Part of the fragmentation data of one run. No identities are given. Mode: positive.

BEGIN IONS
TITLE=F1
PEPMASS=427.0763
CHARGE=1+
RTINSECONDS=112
261.028 100
279.039 54
321.050 33
291.039 24
265.024 14
427.074 14
243.017 13
219.018 13
201.007 13
189.007 13
170.997 12
158.996 9
273.029 9
351.058 7
END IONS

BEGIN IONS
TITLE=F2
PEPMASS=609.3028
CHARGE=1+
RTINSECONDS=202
188.071 100
205.097 60
347.379 5
146.060 5
112.089 4
488.193 3
END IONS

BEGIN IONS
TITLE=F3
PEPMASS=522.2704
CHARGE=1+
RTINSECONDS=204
342.206 100
522.273 86
360.216 18
164.071 10
325.178 6
137.060 5
387.689 4
END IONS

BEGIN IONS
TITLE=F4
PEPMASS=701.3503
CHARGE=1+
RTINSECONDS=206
219.113 100
188.071 63
132.081 26
497.220 6
93.955 5
421.477 5
50.942 4
END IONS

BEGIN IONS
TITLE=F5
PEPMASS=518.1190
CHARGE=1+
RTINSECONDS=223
472.112 100
358.081 86
340.070 18
376.091 9
381.096 4
219.017 4
436.091 4
END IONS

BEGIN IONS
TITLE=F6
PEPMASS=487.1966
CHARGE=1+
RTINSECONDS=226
325.140 100
191.082 47
307.128 45
189.102 9
336.395 8
237.089 8
81.034 7
464.810 6
441.530 6
141.145 6
107.850 5
53.940 5
119.978 5
53.919 5
END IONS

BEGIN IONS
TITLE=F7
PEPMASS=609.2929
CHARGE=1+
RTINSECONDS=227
287.139 100
146.060 34
305.149 23
148.076 10
270.112 8
390.181 8
531.259 7
243.149 7
142.086 6
164.071 4
432.190 4
269.129 3
140.070 3
END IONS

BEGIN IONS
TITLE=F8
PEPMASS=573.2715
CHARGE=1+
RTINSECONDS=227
390.181 100
531.260 50
432.192 47
287.139 17
292.120 11
250.112 7
392.198 6
573.276 6
251.118 5
249.103 5
146.061 5
434.209 5
293.128 4
391.189 3
END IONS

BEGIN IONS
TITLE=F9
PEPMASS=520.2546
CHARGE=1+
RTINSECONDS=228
520.255 100
358.201 86
340.190 20
314.174 18
232.070 8
72.925 6
153.822 5
END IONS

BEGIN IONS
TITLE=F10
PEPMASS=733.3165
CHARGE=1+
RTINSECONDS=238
347.121 100
409.184 15
315.971 7
351.070 6
630.548 6
139.021 5
110.023 5
108.973 5
END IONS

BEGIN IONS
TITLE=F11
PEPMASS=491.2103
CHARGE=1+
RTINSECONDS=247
491.211 100
317.085 78
316.141 26
315.133 13
197.115 9
224.091 9
225.096 7
431.145 4
391.855 4
END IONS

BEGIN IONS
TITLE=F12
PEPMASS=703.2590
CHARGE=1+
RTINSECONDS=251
228.063 100
359.121 39
341.110 35
367.123 19
358.114 9
703.255 5
296.040 4
221.763 3
364.921 3
473.300 3
647.742 3
END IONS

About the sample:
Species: Pereskia grandifolia
Acquired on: Orbitrap Fusion
Study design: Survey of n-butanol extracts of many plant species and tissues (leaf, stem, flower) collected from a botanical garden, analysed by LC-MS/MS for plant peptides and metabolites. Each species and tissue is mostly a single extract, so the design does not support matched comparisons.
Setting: botanical garden, adult live plants
Material: leaf
Dataset: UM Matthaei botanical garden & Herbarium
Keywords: Plant peptides
Repository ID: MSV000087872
